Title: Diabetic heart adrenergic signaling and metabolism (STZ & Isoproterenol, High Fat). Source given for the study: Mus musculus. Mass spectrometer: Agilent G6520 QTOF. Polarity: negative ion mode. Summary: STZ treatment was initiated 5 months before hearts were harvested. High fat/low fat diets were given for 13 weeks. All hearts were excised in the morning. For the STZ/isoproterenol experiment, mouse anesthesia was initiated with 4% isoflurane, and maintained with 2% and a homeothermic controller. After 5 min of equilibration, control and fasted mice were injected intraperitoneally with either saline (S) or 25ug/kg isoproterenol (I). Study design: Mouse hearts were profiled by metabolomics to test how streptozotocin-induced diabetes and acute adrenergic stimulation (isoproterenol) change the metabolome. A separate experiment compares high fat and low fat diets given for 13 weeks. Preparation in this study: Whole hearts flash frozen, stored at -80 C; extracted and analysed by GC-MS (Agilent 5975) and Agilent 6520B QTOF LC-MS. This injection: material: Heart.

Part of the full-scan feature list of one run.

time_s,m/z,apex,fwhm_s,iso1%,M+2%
1710,334.146,6.9e2,16,-,-
1711,1122.019,9.2e2,70,-,-
1711,284.271,9.2e2,9,-,-
1711,361.195,7.3e2,55,-,-
1713,369.245,1.3e3,46,-,-
1713,335.905,1.0e3,17,-,-
1714,259.925,1.5e3,34,-,-
1715,515.283,9.0e2,24,-,-
1715,661.199,8.3e2,24,-,-
1715,230.922,7.6e2,12,-,-
1715,1122.021,7.0e2,54,-,-
1716,311.169,8.0e2,14,-,-
1716,581.362,7.0e2,14,-,-
1716,368.248,6.8e2,23,-,-
1717,404.237,8.0e2,7,-,-
1718,519.113,9.9e2,54,-,-
1718,673.369,8.7e2,26,-,-
1718,434.297,6.8e2,9,-,-
1719,176.900,1.5e3,29,-,-
1719,390.306,1.3e3,23,-,-
1720,335.903,1.1e3,8,-,-
1720,697.178,9.4e2,62,-,-
1722,332.918,7.2e2,29,-,-
1723,241.217,8.7e2,16,-,-
1723,192.910,7.3e2,28,-,-
1724,257.925,1.6e3,8,-,-
1724,318.153,9.2e2,14,-,-
1724,256.236,7.7e2,15,-,-
1725,377.187,6.8e2,9,-,-
1726,327.029,1.2e3,84,-,-
1726,660.203,1.2e3,94,-,-
1726,248.976,1.1e3,37,-,-
1726,369.242,8.3e2,27,-,-
1726,193.057,8.2e2,63,-,-
1726,318.886,8.0e2,38,-,-
1726,284.268,7.9e2,27,-,-
1726,350.864,7.4e2,12,-,-
1726,581.368,6.8e2,38,-,-
1727,416.268,9.5e2,60,-,-
1727,212.084,9.0e2,29,-,-
1727,345.090,7.9e2,28,-,-
1728,407.279,1.4e3,17,-,-
1728,285.098,1.3e3,35,-,-
1728,364.891,1.1e3,37,-,-
1728,337.901,1.1e3,77,-,-
1729,193.059,7.9e2,18,-,-
1729,515.282,6.9e2,23,-,-
1730,461.277,9.9e2,7,-,-
1731,711.938,9.9e2,33,-,-
1732,318.147,8.8e2,13,-,-
1732,171.139,8.7e2,56,-,-
1732,195.032,7.3e2,22,-,-
1732,661.201,7.0e2,15,-,-
1733,249.040,1.1e3,61,-,-
1734,695.179,1.4e3,45,-,-
1734,138.942,7.5e2,107,-,-
1734,120.038,6.8e2,18,-,-
1735,259.923,1.3e3,12,-,-
1735,392.292,1.3e3,77,-,-
1735,335.905,9.6e2,57,-,-
1735,316.883,8.6e2,50,-,-
1735,261.132,6.9e2,11,-,-
1736,230.986,7.2e2,30,-,-
1738,273.885,1.2e3,115,-,-
1738,159.847,9.4e2,106,-,-
1738,443.245,7.3e2,11,-,-
1738,435.280,6.8e2,32,-,-
1739,599.236,1.4e3,54,-,-
1739,209.071,8.0e2,7,-,-
1739,276.933,8.0e2,46,-,-
1739,364.894,7.6e2,6,-,-
1741,380.902,8.8e2,10,-,-
1741,209.937,8.8e2,21,-,-
1741,709.228,8.4e2,25,-,-
1741,984.996,7.5e2,99,-,-
1742,461.279,9.5e2,6,-,-
1742,202.057,7.1e2,25,-,-
1743,338.895,1.0e3,15,-,-
1743,461.289,9.6e2,16,-,-
1743,404.236,6.9e2,9,-,-
1744,241.221,7.4e2,10,-,-
1745,330.922,1.3e3,160,-,-
1746,230.917,7.4e2,7,-,-
1747,249.041,1.2e3,12,-,-
1747,828.990,7.7e2,38,-,-
1748,938.996,9.6e2,183,-,-
1748,327.030,8.5e2,11,-,-
1749,259.924,1.6e3,28,-,-
1749,350.861,7.8e2,28,-,-
1750,241.217,7.3e2,10,-,-
1750,443.237,7.0e2,4,-,-
1750,261.127,6.9e2,50,-,-
1751,311.172,9.6e2,73,-,-
1751,316.889,7.7e2,9,-,-
1752,232.998,1.6e3,16,-,-
1753,364.891,1.0e3,55,-,-
1753,310.905,9.0e2,29,-,-
1754,407.277,1.1e3,29,-,-
1754,432.262,7.3e2,26,-,-
1755,461.280,1.1e3,75,-,-
